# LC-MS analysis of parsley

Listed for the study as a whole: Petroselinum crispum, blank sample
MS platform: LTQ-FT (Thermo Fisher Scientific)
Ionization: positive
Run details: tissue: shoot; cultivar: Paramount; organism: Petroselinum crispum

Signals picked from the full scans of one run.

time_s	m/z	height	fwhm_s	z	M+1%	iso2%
2356	409.1834	3.7e4	17	-	-	-
2356	649.9905	3.6e4	20	-	-	-
2356	325.1394	2.8e4	13	-	-	-
2356	613.8814	2.7e4	20	-	-	-
2358	526.2495	1.3e5	32	1	22	-
2360	650.0006	3.4e4	10	-	-	-
2362	556.2390	3.0e4	18	-	-	-
2362	622.2740	3.0e4	16	-	-	-
2364	535.1083	8.6e4	16	1	24	-
2364	581.5610	4.4e4	14	-	-	-
2364	526.1726	3.9e4	10	-	-	-
2364	521.2019	3.3e4	23	1	30	-
2366	526.1786	4.4e4	20	-	-	-
2366	422.2022	4.1e4	18	1	21	-
2366	649.9772	3.9e4	12	-	-	-
2366	613.8682	3.2e4	12	-	-	-
2368	859.2140	9.2e4	16	1	39	13
2368	562.2707	4.1e4	18	1	24	-
2370	813.2093	3.4e4	16	1	52	-
2372	790.4225	8.7e4	12	1	44	-
2372	404.2280	8.2e4	16	1	22	-
2372	648.2863	5.5e4	12	1	29	-
2372	786.4126	4.5e4	14	1	42	-
2372	425.1573	3.2e4	16	1	31	-
2372	533.2707	2.9e4	18	1	22	-
2374	681.1664	6.6e4	15	1	26	-
2374	631.2601	6.1e4	16	1	33	-
2374	435.1628	5.4e4	14	1	17	-
2374	606.3157	5.0e4	12	1	33	-
2374	613.2494	4.5e4	16	1	32	-
2374	519.2438	4.3e4	14	1	23	-
2374	369.1909	3.0e4	16	-	-	-
2376	509.2230	1.3e5	17	1	23	-
2376	866.4388	6.7e4	12	1	44	-
2376	581.5912	4.9e4	10	-	-	-
2376	339.0923	3.9e4	15	-	-	-
2376	501.1734	3.3e4	18	-	-	-
2378	625.1766	6.0e4	15	1	43	-
2378	526.2026	4.4e4	10	-	-	-
2378	445.2070	4.2e4	17	1	23	-
2378	650.0120	4.0e4	8	-	-	-
2378	425.0925	3.7e4	25	1	24	-
2378	483.1976	3.2e4	22	-	-	-
2378	613.9009	3.0e4	10	-	-	-
2380	550.1769	1.3e5	23	1	24	-
2380	479.2124	6.6e4	23	-	-	-
2380	615.3043	4.3e4	12	1	29	-
2380	689.2817	4.1e4	11	1	20	-
2380	549.1241	3.5e4	16	1	23	-
2380	389.2169	3.1e4	16	-	-	-
2382	581.5816	5.0e4	36	-	-	-
2382	526.1948	4.7e4	17	-	-	-
2382	649.9994	4.4e4	9	-	-	-
2382	465.2331	4.3e4	12	1	25	-
2382	727.1477	4.1e4	16	1	31	-
2382	613.8893	3.5e4	9	-	-	-
2382	480.4375	3.4e4	20	-	-	-
2382	569.2806	2.9e4	15	-	-	-
2382	690.6211	2.8e4	25	-	-	-
2382	565.1190	2.7e4	16	-	-	-
2383	499.2386	4.9e4	19	-	-	-
2383	478.2283	3.5e4	25	1	23	-
2383	690.6374	3.0e4	20	-	-	-
2385	402.2517	1.2e5	15	1	14	-
2385	581.5964	5.3e4	8	-	-	-
2385	526.2093	4.6e4	25	-	-	-
2385	650.0178	4.4e4	19	-	-	-
2385	667.1507	3.9e4	17	1	33	-
2385	613.9083	3.7e4	17	-	-	-
2385	736.6820	3.2e4	27	-	-	-
2385	480.4504	3.2e4	8	-	-	-
2385	552.5171	2.8e4	19	-	-	-
2386	379.1758	6.3e4	15	1	17	-
2386	701.2655	2.8e4	13	1	44	-
2388	526.1897	3.9e4	18	-	-	-
2388	496.2391	3.7e4	33	-	-	-
2390	581.6087	4.8e4	8	-	-	-
2390	451.2149	4.5e4	19	-	-	-
2390	736.6962	3.0e4	20	-	-	-
2390	480.4597	2.9e4	25	-	-	-
2390	352.1598	2.8e4	7	-	-	-
2390	517.2028	2.8e4	19	-	-	-
2391	500.1761	5.0e4	13	-	-	-
2391	446.2513	4.9e4	18	1	24	-
2391	474.2909	4.5e4	18	1	24	-
2391	613.8874	3.1e4	17	-	-	-
2393	714.2605	4.0e4	20	1	31	-
2395	679.2234	1.1e5	20	1	29	10
2395	297.1907	3.9e4	17	1	29	-
2395	526.2193	2.9e4	26	-	-	-
2395	650.0322	2.7e4	22	-	-	-
2397	629.2784	7.7e4	15	1	27	-
2397	591.3224	7.2e4	13	1	19	-
2397	429.2694	6.4e4	13	1	27	-
2397	536.1795	4.6e4	18	1	25	-
2397	501.1427	2.9e4	18	-	-	-
2399	770.4385	2.9e4	12	1	32	-
2401	459.6976	4.5e4	12	2	32	-
2401	340.1027	3.2e4	26	-	-	-
2403	352.1602	6.6e4	18	-	-	-
2403	441.2329	4.7e4	14	1	19	-
2403	581.5643	4.5e4	20	-	-	-
2403	526.1790	4.1e4	16	-	-	-
2403	649.9775	3.7e4	20	-	-	-
2403	565.1189	3.2e4	14	1	34	-
2403	480.4259	2.9e4	10	-	-	-
2403	613.8718	2.8e4	16	-	-	-
2405	406.2435	1.1e5	16	1	18	-
2405	522.2183	9.5e4	18	1	23	-
2407	682.3855	7.8e4	12	1	30	-
2407	517.2279	3.2e4	14	-	-	-
2407	443.2976	3.1e4	12	-	-	-
2409	528.2650	3.1e4	14	1	32	-
2411	491.1911	1.3e5	16	1	25	-
2411	465.2330	1.2e5	16	1	29	-
2411	500.1700	8.5e4	27	-	-	-
2411	526.2284	5.3e4	17	1	31	-
2411	631.2599	4.9e4	20	1	31	-
2411	581.5557	3.5e4	13	-	-	-
2411	526.1703	3.5e4	16	-	-	-
2411	580.2997	3.2e4	16	1	19	-
2413	447.2225	4.2e4	15	1	28	-
2415	416.2490	6.5e4	15	1	15	-
2417	581.5782	3.5e4	17	-	-	-
2417	649.9966	3.0e4	16	-	-	-
2419	400.2177	9.1e4	14	1	14	-
2419	526.1923	3.8e4	23	-	-	-
2419	504.3381	3.3e4	13	-	-	-
2420	813.2088	3.3e4	17	1	41	-
2420	522.1819	3.2e4	23	-	-	-
2423	398.2021	4.1e4	17	-	-	-
2423	516.2650	3.1e4	15	1	22	-
2423	508.2026	3.0e4	20	1	22	-
2424	621.1814	5.5e4	14	1	33	-
2424	650.3417	3.7e4	14	1	30	-
2424	649.9857	3.0e4	23	-	-	-
2426	499.2386	8.8e4	17	1	28	-
2426	627.1559	4.9e4	14	1	37	-
2426	588.2497	3.8e4	18	1	25	-
2426	404.1187	3.1e4	27	-	-	-
2426	581.5646	2.9e4	14	-	-	-
2428	571.2235	8.1e4	19	1	24	-
2428	409.1290	6.7e4	16	1	16	-
2428	384.2228	5.5e4	16	1	17	-
2428	353.1625	4.3e4	16	-	-	-
2428	416.2311	3.6e4	16	-	-	-
2428	562.1767	3.5e4	19	1	30	-
2428	659.3307	3.0e4	10	-	-	-
2428	733.3075	2.8e4	10	-	-	-
2430	521.1867	4.2e4	27	-	-	-
2432	594.3697	1.0e5	13	1	25	-
2432	415.2537	7.4e4	13	1	20	-
2432	453.2096	4.1e4	13	1	21	-
2432	433.1704	3.5e4	19	1	17	-
2432	468.2076	2.9e4	17	-	-	-
2434	460.2388	2.8e4	19	-	-	-
2436	757.2187	6.9e4	15	1	35	-
2436	341.1383	6.8e4	15	1	20	11
2438	491.2123	3.3e4	15	-	-	-
2438	581.6057	2.7e4	13	-	-	-
2442	447.2225	3.5e4	15	1	31	-
2442	434.2020	3.4e4	17	1	19	-
2442	870.4697	3.3e4	11	1	33	-
2444	349.1260	3.8e4	16	1	19	-
2446	311.1700	5.7e4	20	1	13	-
2446	783.1324	3.6e4	15	1	34	-
2446	807.3559	2.8e4	14	1	31	-
2447	463.2174	3.6e4	24	-	-	-
2451	673.3046	4.7e4	16	-	-	-
2451	348.2015	3.0e4	10	-	-	-
2452	473.2957	6.3e4	14	1	22	-
2452	635.3489	3.9e4	12	1	38	-
2454	581.5886	5.8e4	25	-	-	-
2454	526.1999	5.3e4	7	-	-	-
2454	650.0084	4.7e4	20	-	-	-
2454	480.4444	4.0e4	14	-	-	-
2454	613.8990	4.0e4	12	-	-	-
2454	1381.2231	3.3e4	12	-	-	-
2454	690.6375	3.2e4	15	-	-	-
2454	552.5102	3.1e4	7	-	-	-
2454	1104.9924	2.8e4	12	-	-	-
2456	446.2780	1.1e5	17	1	17	-
2456	423.2021	7.7e4	16	1	17	-
2457	473.2592	1.4e5	16	1	23	-
2457	581.5960	4.4e4	16	-	-	-
2457	526.2065	4.0e4	17	-	-	-
2457	418.2542	3.8e4	14	1	16	107
2457	498.2547	2.8e4	16	1	26	-
2459	613.9063	3.1e4	16	-	-	-
2459	480.4505	2.9e4	14	-	-	-
2459	736.6808	2.9e4	16	-	-	-
2461	511.2151	1.2e5	18	1	23	10
2461	631.2599	5.5e4	16	1	33	-
2463	511.2384	5.9e4	14	1	36	-
2463	528.2651	4.7e4	16	1	23	-
2463	490.2761	3.2e4	14	-	-	-
2465	465.2331	1.3e5	14	1	20	-
2465	581.5657	3.4e4	13	-	-	-
2465	526.1814	3.3e4	14	-	-	-
2465	649.9836	3.0e4	14	-	-	-
2466	340.1026	5.7e4	7	-	-	-
2468	443.1483	3.1e4	16	-	-	-
2470	479.1890	6.4e4	12	1	26	11
2470	551.2124	2.9e4	14	1	34	-
2472	756.4043	1.4e5	10	1	29	8
2474	607.2022	3.6e4	23	1	33	-
2474	499.2386	3.0e4	14	1	24	-
2474	613.8891	2.7e4	24	-	-	-
2475	566.2808	4.2e4	15	1	29	-
2475	340.1602	3.0e4	21	-	-	-
2475	521.2594	3.0e4	28	-	-	-
2479	541.2622	8.6e4	10	1	22	-
2479	616.2600	5.2e4	14	1	31	-
2479	419.1701	2.8e4	14	-	-	-
2480	843.2195	7.2e4	14	1	49	15
2480	526.1891	4.0e4	35	-	-	-
2482	517.2280	1.4e5	13	1	30	-
2482	581.5606	4.2e4	9	-	-	-
2482	608.2187	4.2e4	21	-	-	-
2482	526.1726	3.9e4	10	-	-	-
2482	638.3960	3.7e4	14	1	37	-
2482	649.9773	3.6e4	9	-	-	-
2482	846.3034	3.3e4	15	1	40	-
2484	581.5724	4.2e4	19	-	-	-
2484	649.9915	3.8e4	34	-	-	-
2484	450.1970	3.4e4	25	1	24	-
2484	358.2369	3.4e4	18	1	40	-
2484	613.8797	3.0e4	25	-	-	-
2486	340.1027	9.8e4	23	-	-	-
2486	460.2753	6.0e4	15	1	15	-
2486	386.2748	3.7e4	17	-	-	-
2488	379.1728	1.3e5	13	1	17	10
2488	436.2178	8.5e4	18	-	-	-
2488	344.1340	3.3e4	20	-	-	-
2489	465.2331	1.1e5	15	1	21	-
2491	416.2490	4.3e4	15	1	20	-
2491	650.0059	3.6e4	19	-	-	-
2491	896.4126	3.0e4	11	1	44	-
2493	385.1857	7.4e4	17	1	17	-
2495	453.1553	1.4e5	15	-	-	-
2495	397.1888	9.5e4	17	1	18	-
2495	495.1498	7.4e4	17	1	25	-
2495	295.1024	5.4e4	15	1	12	-
2495	942.4544	4.5e4	13	1	38	20
2495	379.1783	3.5e4	15	1	20	-
2495	437.1816	3.3e4	17	-	-	-
2497	530.1869	7.7e4	17	1	22	-
2497	460.2573	5.4e4	15	-	-	-
2497	650.3232	2.8e4	15	-	-	-
2499	634.2923	3.0e4	15	-	-	-
2501	459.2800	8.0e4	15	1	18	-
2501	497.2359	4.8e4	13	1	25	-
2501	339.0922	4.3e4	11	1	14	-
2501	425.1441	3.1e4	19	-	-	-
2501	326.1808	2.9e4	15	-	-	-
2502	727.2080	3.1e4	11	1	26	-
2504	350.2172	5.4e4	9	1	15	-
2504	552.2288	4.1e4	15	1	32	-
2504	492.2834	3.6e4	15	-	-	-
2504	465.1392	3.4e4	18	-	-	-
2504	717.3307	2.9e4	13	1	37	-
2506	547.2388	3.2e4	16	-	-	-
2508	542.2597	8.7e4	15	1	34	-
2508	339.1074	6.5e4	24	1	18	-
2508	347.1700	5.5e4	16	1	23	-
2508	492.2077	2.9e4	15	1	23	-
2510	363.1801	5.8e4	15	1	18	-
2510	647.2184	4.5e4	17	1	25	-
2510	418.2468	4.3e4	17	-	-	-
2510	800.4311	4.1e4	13	1	42	-
2510	693.3335	3.6e4	17	1	44	-
2512	387.2011	4.3e4	9	-	-	-
2512	538.2860	3.7e4	22	1	24	-
2512	463.2685	3.7e4	7	-	-	-
2513	412.2178	7.4e4	15	1	22	-
2513	484.2755	4.9e4	17	1	23	-
2513	537.2010	3.2e4	36	-	-	-
2515	373.1129	1.3e5	18	1	17	-
2515	390.1395	8.7e4	18	1	15	-
2515	427.2360	7.1e4	15	1	19	-
2515	787.2663	3.4e4	20	1	42	-
2515	432.1502	2.8e4	20	1	25	-
2517	490.3043	9.2e4	15	1	22	-
2517	517.2857	7.5e4	16	1	24	-
2517	387.2014	6.0e4	15	1	20	-
2517	464.2128	5.6e4	15	1	30	-
2517	347.1336	3.6e4	7	1	17	-
2517	1381.2161	2.8e4	33	-	-	-
2519	548.1436	1.0e5	13	1	22	-
2519	467.2284	4.9e4	15	1	19	-
2521	536.1974	1.1e5	38	-	-	-
2521	463.2175	6.9e4	13	1	29	25
2521	555.2416	5.9e4	16	1	25	-
2521	481.2475	3.9e4	15	-	-	-
2521	445.2067	3.5e4	25	1	21	-
2523	509.1767	4.0e4	20	-	-	-
2523	612.2501	3.0e4	20	1	27	-
2523	581.5635	2.8e4	15	-	-	-
2524	526.1930	3.9e4	35	-	-	-
2524	649.9978	3.3e4	14	-	-	-
2524	613.8874	2.8e4	13	-	-	-
2526	465.2332	7.8e4	28	1	29	-
2526	447.2225	4.9e4	14	1	21	-
2526	389.2170	4.3e4	14	1	18	-
2528	541.3220	3.1e4	11	1	36	-
2530	350.2173	8.7e4	9	1	19	-
2532	344.1337	1.2e5	5	-	-	-
2532	547.3327	9.6e4	13	1	26	-
2532	585.2882	5.1e4	13	1	26	-
2533	512.2337	5.8e4	15	1	22	-
2533	547.2388	5.2e4	18	1	33	-
2533	581.5893	4.4e4	24	-	-	-
2533	650.0087	3.9e4	22	-	-	-
2533	613.8936	3.2e4	11	-	-	-
2535	442.1707	4.1e4	15	1	20	-
2537	542.2446	7.6e4	13	1	24	-
2537	363.1648	4.6e4	15	-	-	-
2537	352.1601	4.5e4	21	1	18	-
2537	399.1649	2.8e4	54	-	-	-
2539	711.1769	1.3e5	15	1	35	6
2539	765.2237	5.6e4	18	1	41	-
2541	393.1522	1.1e5	19	1	19	10
2541	281.1384	5.9e4	13	1	15	-
2541	581.6023	5.0e4	11	-	-	-
2541	650.0235	4.5e4	20	-	-	-
2541	455.2487	4.3e4	15	1	21	-
2541	472.2755	3.7e4	13	1	27	-
2541	400.2542	3.5e4	15	-	-	-
2541	613.9115	3.5e4	20	-	-	-
2541	736.6895	3.4e4	15	-	-	-
2541	461.2013	3.3e4	18	-	-	-
2541	480.4572	3.3e4	11	-	-	-
2541	551.2124	3.2e4	13	1	28	-
2541	552.5238	2.8e4	18	-	-	-
2543	804.3285	2.9e4	12	-	-	-
2545	616.2602	7.7e4	16	1	24	-
2545	477.2539	4.7e4	8	-	-	-
2545	539.3427	3.4e4	23	1	33	-
2545	650.0401	2.8e4	14	-	-	-
2547	401.1806	1.2e5	18	1	25	-
2547	344.1162	8.3e4	6	-	-	-
2547	581.5941	5.6e4	22	-	-	-
2547	526.2110	5.1e4	15	-	-	-
2547	519.1863	4.5e4	18	1	25	-
2547	419.1912	3.8e4	18	-	-	-
2547	480.4514	3.6e4	11	-	-	-
2547	504.3017	3.4e4	14	-	-	-
2547	349.0893	3.0e4	11	-	-	-
2547	383.1700	2.7e4	15	-	-	-
2549	325.1129	3.3e4	19	-	-	-
2549	745.2916	3.3e4	17	-	-	-
2549	581.2440	2.8e4	17	1	32	-
2549	411.1133	2.8e4	17	-	-	-
2550	762.3181	1.2e5	19	1	37	-
2550	327.1075	9.2e4	20	1	15	-
2550	653.2077	7.5e4	19	1	38	-
2550	365.0633	4.6e4	26	1	20	-
2550	429.1391	4.0e4	19	-	-	-
2550	506.1872	3.7e4	13	-	-	-
2552	581.5814	5.3e4	13	-	-	-
2552	526.1936	5.2e4	8	-	-	-
2552	613.8919	3.4e4	10	-	-	-
2552	736.6638	3.3e4	11	-	-	-
2552	690.6246	3.0e4	10	-	-	-
2553	670.2172	1.2e5	13	1	30	-
2553	643.3172	4.2e4	30	1	38	-
2553	489.1604	2.9e4	19	-	-	-
2553	552.5026	2.8e4	10	-	-	-
2555	473.2019	1.2e5	20	1	28	-
2555	497.1817	1.1e5	16	1	16	9
2555	445.1342	7.4e4	20	1	21	-
2555	843.2196	7.0e4	13	1	33	10
2555	504.2839	6.4e4	13	1	21	-
2555	526.2020	5.7e4	6	-	-	-
2555	481.2078	4.4e4	13	-	-	-
2555	492.2441	3.2e4	18	1	27	-
2556	456.1865	1.1e5	16	1	32	-
2556	423.2046	5.7e4	13	1	22	-
2556	550.2134	3.9e4	13	-	-	-
2556	535.2750	3.5e4	11	1	28	-
2558	641.1716	6.7e4	12	1	26	-
2558	473.2131	6.6e4	13	1	26	-
2558	526.2081	5.0e4	14	-	-	-
2558	438.2386	3.7e4	13	1	32	-
2559	526.2197	6.0e4	11	-	-	-
2559	581.6109	5.8e4	8	-	-	-
2559	706.1197	3.2e4	13	-	-	-
2559	421.0457	3.1e4	8	-	-	-
2559	442.0270	2.9e4	5	-	-	-
2559	430.3010	2.8e4	17	-	-	-
2559	642.2395	2.8e4	17	-	-	-
2561	503.3064	6.7e4	15	1	24	-
2561	552.5128	3.0e4	18	-	-	-
2563	423.1994	1.0e5	17	1	20	-
2563	650.0147	5.1e4	25	-	-	-
2563	526.2035	5.1e4	7	-	-	-
2563	848.3909	4.8e4	10	1	40	-
2563	613.9032	4.0e4	24	-	-	-
2563	480.4502	3.8e4	14	-	-	-
2563	736.6796	3.5e4	15	-	-	-
